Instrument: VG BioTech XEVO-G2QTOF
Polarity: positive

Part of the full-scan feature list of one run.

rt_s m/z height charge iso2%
131 139.039 1.6e3 - -
132 413.193 1.2e3 1 -
132 128.951 5.9e2 - -
133 250.129 1.7e3 - -
133 368.103 1.0e3 1 -
133 247.129 7.5e2 - -
133 232.098 1.9e3 1 -
133 206.047 8.9e2 - -
133 200.129 7.8e2 - -
133 158.081 1.0e3 - -
134 125.065 1.5e3 - -
134 368.095 7.1e2 - -
134 178.050 6.5e2 - -
134 164.043 6.2e2 - -
134 206.049 1.1e3 - -
134 167.072 6.6e2 - -
135 455.150 6.5e2 - -
135 167.069 8.5e2 - -
135 146.165 1.3e3 - -
135 131.052 8.1e2 - -
136 183.066 7.4e2 - -
136 168.092 6.4e2 - -
136 232.099 6.1e2 - -
136 512.212 5.8e2 - -
137 149.060 2.0e3 - -
137 146.089 1.2e3 - -
137 183.065 1.1e3 - -
137 103.054 8.1e2 - -
137 455.148 6.8e2 - -
138 249.123 9.1e2 - -
138 603.216 6.5e2 - -
138 542.219 1.0e3 1 -
138 237.089 5.6e2 - -
139 542.227 9.2e2 1 -
139 304.140 7.9e2 - -
139 413.196 7.1e2 1 -
139 454.647 1.5e3 - -
139 453.638 8.3e2 - -
139 413.192 8.3e2 1 -
139 603.218 1.1e3 - -
139 206.048 1.3e3 - -
139 307.136 6.8e2 - -
139 292.202 9.0e2 - -
140 165.057 5.7e2 - -
140 84.044 6.6e2 - -
140 302.110 5.5e2 - -
140 206.053 6.3e2 - -
140 301.610 1.6e3 - -
140 389.160 6.7e2 - -
140 252.138 6.5e2 - -
140 603.225 1.4e3 - -
140 292.199 8.0e2 - -
140 454.648 1.1e3 1 -
140 413.188 5.8e2 - -
141 307.187 6.4e2 - -
141 128.950 5.9e2 - -
141 145.082 6.8e2 - -
141 165.054 6.3e2 - -
141 285.596 6.4e2 - -
141 400.154 6.4e2 - -
141 227.105 1.2e3 - -
142 278.103 1.3e3 - -
142 270.095 1.8e3 - -
142 241.092 1.2e3 - -
142 285.597 9.5e2 - -
142 141.959 6.9e2 - -
142 292.202 6.6e2 - -
142 214.086 1.8e3 - -
142 389.160 1.1e3 - -
142 556.209 2.0e3 1 -
143 130.050 1.6e3 - -
143 130.966 8.7e2 - -
143 247.092 7.6e2 - -
143 190.109 5.9e2 - -
143 676.248 1.3e3 1 -
143 676.230 6.7e2 - -
143 389.663 5.9e2 - -
143 250.135 5.5e2 - -
143 277.600 1.7e3 - -
143 331.082 5.9e2 - -
144 676.241 7.5e2 - -
144 113.060 9.2e2 - -
144 374.168 6.0e2 - -
144 169.049 1.1e3 - -
144 278.108 6.2e2 - -
144 605.241 7.0e2 - -
144 557.213 6.1e2 - -
144 277.595 5.6e2 - -
145 346.035 6.6e2 - -
145 137.023 1.1e3 - -
145 309.201 9.2e2 - -
145 250.192 1.6e3 - -
145 427.173 5.5e2 - -
145 501.279 9.5e2 - -
145 323.217 6.4e2 - -
146 221.125 1.1e3 - -
146 202.106 5.4e2 - -
146 501.270 1.5e3 1 -
146 265.119 1.2e3 - -
146 660.165 7.0e2 - -
146 283.126 6.4e2 - -
146 115.039 1.4e3 1 -
146 344.175 7.0e2 - -
147 323.215 5.9e2 - -
147 292.202 9.9e2 - -
147 355.151 7.2e2 - -
147 221.129 8.6e2 - -
147 283.130 6.3e2 - -
147 177.055 8.1e2 - -
147 660.173 1.4e3 - -
148 481.207 1.1e3 - -
148 658.164 7.8e2 - -
148 605.251 6.8e2 - -
148 352.227 6.1e2 - -
148 350.202 5.7e2 - -
148 605.237 1.7e3 1 -
148 141.959 6.4e2 - -
148 660.182 8.6e2 1 -
149 674.152 6.0e2 - -
149 660.161 9.6e2 1 -
149 658.155 8.3e2 - -
149 350.209 1.1e3 - -
149 279.106 7.0e2 - -
149 427.167 6.2e2 - -
150 234.112 1.1e3 - -
150 178.050 7.9e2 - -
150 277.600 7.0e2 - -
150 307.166 1.0e3 - -
150 277.596 9.4e2 - -
150 218.118 6.8e2 - -
151 277.600 8.6e2 - -
151 147.045 7.9e2 - -
151 397.197 2.1e3 - -
151 307.170 7.3e2 - -
151 402.663 6.0e2 2 -
151 234.111 5.5e2 - -
152 218.117 5.5e2 - -
152 158.961 1.7e3 - -
152 660.252 6.1e2 1 -
154 128.951 5.9e2 - -
154 307.164 6.1e2 - -
155 658.158 6.6e2 - -
155 204.032 5.6e2 - -
155 186.956 5.8e2 - -
155 454.647 9.0e2 2 -
156 249.123 1.0e3 - -
156 267.171 8.4e2 - -
156 454.640 6.1e2 - -
156 418.165 6.1e2 - -
156 660.173 5.9e2 - -
158 279.135 1.3e3 1 -
159 229.155 1.1e3 - -
159 603.221 8.5e2 - -
159 408.011 5.8e2 - -
159 165.091 1.8e3 - -
159 151.075 1.0e3 - -
159 454.647 7.8e2 - -
159 408.015 5.6e2 - -
160 178.052 1.7e3 - -
160 353.086 1.6e3 - -
160 393.053 1.4e3 - -
160 288.017 6.1e2 - -
160 762.096 5.9e2 - -
160 353.092 1.1e3 - -
160 176.106 1.1e3 1 -
160 763.114 6.9e2 - -
160 515.123 5.6e2 - -
161 194.136 5.8e2 - -
161 151.075 1.3e3 - -
161 1116.204 9.3e2 - -
161 1115.191 6.9e2 - -
161 248.129 1.4e3 - -
161 325.092 2.1e3 - -
161 358.204 1.6e3 - -
161 1117.207 1.2e3 - -
161 762.105 8.5e2 - -
161 515.119 6.4e2 - -
161 145.028 1.4e3 1 -
162 1116.182 8.0e2 - -
162 337.092 6.7e2 - -
162 335.076 9.4e2 - -
162 1116.224 7.3e2 - -
162 165.045 1.7e3 - -
162 499.123 5.7e2 - -
162 357.107 9.8e2 - -
162 601.084 5.5e2 1 -
162 288.016 7.2e2 - -
162 1118.212 7.0e2 - -
162 337.086 5.6e2 1 -
162 1116.199 9.5e2 - -
162 288.114 7.7e2 - -
162 1114.182 5.5e2 1 -
163 279.134 1.3e3 - -
163 288.170 8.5e2 - -
163 1115.216 6.2e2 - -
163 281.149 1.4e3 - -
163 335.082 5.7e2 - -
163 354.092 9.7e2 - -
163 358.205 8.4e2 1 -
163 328.120 1.4e3 1 -
164 290.115 5.6e2 - -
164 307.168 1.4e3 - -
164 449.196 9.3e2 - -
164 502.264 7.1e2 - -
165 354.098 5.6e2 - -
165 661.178 6.2e2 - -
165 502.249 1.7e3 1 -
165 526.171 1.2e3 - -
165 174.969 6.2e2 - -
166 454.648 9.1e2 - -
166 127.039 7.0e2 - -
166 674.151 6.8e2 - -
166 502.255 1.6e3 - -
166 145.049 9.1e2 - -
166 658.174 7.1e2 - -
166 559.195 6.3e2 - -
166 288.122 5.8e2 - -
167 516.203 8.7e2 - -
167 658.145 8.9e2 - -
167 207.101 7.1e2 - -
167 658.157 1.0e3 - -
167 559.193 9.4e2 1 -
167 615.277 7.9e2 - -
167 207.105 6.7e2 - -
167 190.076 1.5e3 1 -
167 144.081 5.7e2 - -
168 159.091 2.0e3 - -
168 132.081 8.8e2 - -
168 562.281 6.1e2 - -
168 658.151 9.5e2 - -
168 207.102 9.1e2 - -
169 105.070 1.7e3 - -
169 521.280 9.1e2 - -
170 120.057 8.0e2 - -
170 674.143 7.8e2 - -
170 137.060 7.7e2 - -
171 674.153 6.0e2 - -
171 454.650 7.4e2 - -
171 710.199 6.3e2 - -
171 387.144 1.2e3 - -
171 691.185 7.6e2 - -
171 556.274 9.1e2 - -
171 179.034 5.6e2 - -
172 351.154 5.8e2 - -
172 158.081 9.4e2 - -
172 658.158 1.1e3 - -
172 692.175 5.6e2 - -
172 709.197 1.7e3 - -
172 472.242 8.3e2 1 -
172 691.196 6.3e2 - -
172 195.067 6.2e2 - -
172 658.149 6.4e2 - -
172 387.645 6.4e2 - -
172 710.206 5.8e2 - -
173 709.214 8.6e2 - -
173 222.118 6.0e2 - -
173 691.174 7.4e2 - -
173 195.065 2.0e3 - -
173 707.180 6.0e2 - -
174 660.167 1.3e3 - -
174 267.159 5.7e2 - -
174 248.128 7.8e2 - -
174 674.145 6.1e2 - -
174 222.115 9.0e2 - -
174 472.244 7.0e2 - -
175 532.197 1.0e3 1 -
175 454.646 9.5e2 - -
175 388.149 7.7e2 - -
176 468.214 6.5e2 - -
176 465.103 1.1e3 - -
176 627.158 1.4e3 - -
176 251.139 6.8e2 - -
176 388.154 5.9e2 - -
176 660.164 9.9e2 - -
176 387.641 5.6e2 - -
177 183.065 1.2e3 - -
177 320.158 5.5e2 - -
177 660.171 8.4e2 - -
177 251.140 8.1e2 - -
177 388.154 6.3e2 - -
177 207.101 5.9e2 - -
178 674.156 5.6e2 - -
178 775.228 9.7e2 1 -
178 218.116 5.6e2 - -
178 490.175 9.8e2 - -
178 130.966 7.4e2 - -
178 603.224 5.8e2 1 -
179 236.149 8.4e2 - -
179 158.961 1.7e3 - -
179 139.039 5.9e2 - -
180 153.053 6.4e2 - -
180 188.070 8.2e2 - -
180 840.323 8.7e2 - -
180 153.055 5.7e2 - -
180 251.140 7.2e2 1 -
180 128.951 5.5e2 - -
180 658.159 6.1e2 - -
181 840.309 6.1e2 - -
181 181.051 6.1e2 - -
181 502.253 9.6e2 1 -
181 660.170 7.1e2 - -
181 266.160 6.2e2 - -
181 840.302 5.5e2 - -
182 472.255 6.7e2 - -
182 612.167 6.7e2 - -
182 339.108 1.9e3 - -
182 472.246 1.0e3 1 -
182 165.053 1.7e3 - -
183 502.257 8.9e2 1 -
183 472.240 8.8e2 1 -
183 595.170 1.1e3 - -
183 309.085 6.7e2 - -
183 502.248 6.8e2 - -
183 658.157 6.3e2 1 -
184 309.091 9.9e2 - -
184 190.050 1.1e3 - -
184 506.207 9.4e2 - -
184 401.161 6.0e2 - -
184 190.048 9.8e2 1 -
184 601.083 8.2e2 - -
184 506.197 8.0e2 - -
184 736.661 7.8e2 2 -
184 728.168 6.5e2 1 -
184 395.059 6.4e2 - -
184 763.114 1.0e3 1 -
184 558.111 9.4e2 2 -
184 561.110 6.0e2 2 -
184 152.105 1.0e3 - -
185 175.147 1.2e3 1 -
185 551.129 6.7e2 - -
185 181.049 2.1e3 1 -
185 337.093 1.7e3 1 -
185 145.028 1.6e3 1 -
185 1117.201 1.0e3 - -
185 707.182 1.0e3 - -
185 251.140 6.5e2 - -
185 1116.207 1.1e3 1 -
185 558.610 9.1e2 - -
185 506.204 8.8e2 1 -
185 558.119 8.3e2 - -
185 913.204 7.8e2 2 -
185 551.123 6.3e2 - -
185 515.121 5.6e2 - -
185 377.084 5.8e2 - -
185 736.157 1.2e3 - -
185 506.197 9.1e2 - -
185 561.118 8.2e2 - -
185 135.044 5.6e2 - -
185 179.034 1.2e3 1 -
185 543.136 6.6e2 1 -
186 169.049 1.2e3 - -
186 601.089 8.6e2 - -
186 152.107 6.4e2 - -
186 1116.199 1.3e3 - -
186 401.169 7.2e2 - -
186 558.115 9.9e2 - -
186 561.111 8.6e2 - -
186 762.108 8.5e2 - -
186 295.128 1.2e3 - -
186 354.092 1.5e3 - -
187 183.065 8.5e2 1 -
187 265.154 5.6e2 - -
187 202.123 1.0e3 - -
187 354.096 9.8e2 - -
188 660.170 5.6e2 - -
189 595.168 1.4e3 - -
189 474.261 2.0e3 1 -
189 365.064 7.6e2 - -
189 202.125 1.4e3 - -
189 760.224 1.2e3 1 -
189 356.109 1.1e3 - -
189 344.132 5.5e2 - -
189 612.162 1.1e3 1 -
190 340.195 6.3e2 - -
190 356.105 9.4e2 - -
190 322.124 5.8e2 - -
190 536.257 8.8e2 - -
191 612.171 6.7e2 - -
191 316.165 5.5e2 - -
191 130.965 5.8e2 - -
192 131.086 1.3e3 1 -
192 536.259 1.1e3 - -
192 449.112 5.7e2 - -
192 191.107 1.8e3 - -
192 427.137 8.4e2 - -
192 149.097 7.0e2 - -
193 127.076 1.2e3 - -
193 210.121 9.6e2 - -
193 145.028 6.6e2 - -
193 152.107 5.7e2 - -
193 370.122 6.0e2 - -
193 407.074 9.6e2 - -
194 368.112 7.1e2 - -
194 471.231 5.9e2 - -
194 195.065 1.5e3 - -
194 472.245 9.7e2 - -
195 251.139 6.3e2 - -
195 217.157 7.2e2 - -
195 201.163 5.5e2 1 -
195 427.134 8.3e2 - -
